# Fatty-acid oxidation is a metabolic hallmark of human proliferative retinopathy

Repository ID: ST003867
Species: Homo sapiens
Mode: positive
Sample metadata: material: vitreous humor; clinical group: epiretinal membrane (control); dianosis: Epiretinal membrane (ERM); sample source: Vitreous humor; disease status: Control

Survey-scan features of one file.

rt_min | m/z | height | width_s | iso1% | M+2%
7.40 | 541.076 | 1.7e5 | 4 | - | -
7.40 | 305.157 | 1.6e5 | 9 | - | -
7.40 | 147.047 | 1.1e5 | 3 | - | -
7.41 | 210.052 | 2.1e6 | 4 | 13 | -
7.41 | 304.894 | 4.2e5 | 7 | - | -
7.41 | 310.201 | 2.4e5 | 4 | - | -
7.41 | 440.869 | 1.6e5 | 7 | - | -
7.41 | 236.907 | 1.3e5 | 7 | - | -
7.42 | 182.985 | 7.8e5 | 3 | - | -
7.42 | 515.263 | 7.1e5 | 4 | 30 | -
7.42 | 473.088 | 5.2e5 | 4 | 13 | -
7.42 | 141.959 | 5.0e5 | 3 | - | -
7.42 | 288.217 | 3.8e5 | 3 | 22 | -
7.42 | 270.123 | 3.3e5 | 4 | - | -
7.42 | 182.058 | 3.2e5 | 4 | - | -
7.42 | 146.060 | 2.7e5 | 3 | - | -
7.42 | 248.141 | 1.9e5 | 3 | - | -
7.42 | 372.881 | 1.4e5 | 4 | - | -
7.42 | 245.129 | 1.2e5 | 3 | - | -
7.43 | 88.076 | 7.5e5 | 2 | - | -
7.43 | 217.105 | 1.6e5 | 6 | - | -
7.43 | 119.016 | 1.3e5 | 5 | - | -
7.44 | 285.100 | 1.7e6 | 4 | 17 | 8
7.44 | 269.136 | 1.2e5 | 4 | - | -
7.44 | 446.260 | 1.2e5 | 3 | - | -
7.45 | 261.145 | 1.2e5 | 4 | - | -
7.46 | 88.076 | 1.9e6 | 3 | 4 | -
7.46 | 130.159 | 3.3e5 | 41 | - | -
7.46 | 89.060 | 2.1e6 | 12 | - | -
7.46 | 165.113 | 2.0e6 | 12 | 8 | -
7.46 | 162.050 | 1.8e6 | 2 | - | -
7.46 | 72.081 | 1.4e6 | 2 | - | -
7.46 | 117.091 | 9.7e5 | 3 | - | -
7.46 | 172.094 | 1.3e5 | 5 | - | -
7.47 | 114.091 | 1.4e6 | 3 | - | -
7.49 | 637.962 | 1.2e5 | 5 | - | -
7.50 | 501.987 | 5.0e5 | 6 | 10 | -
7.50 | 230.038 | 5.0e5 | 5 | - | -
7.50 | 434.000 | 3.6e5 | 6 | 8 | -
7.50 | 569.975 | 1.9e5 | 6 | - | -
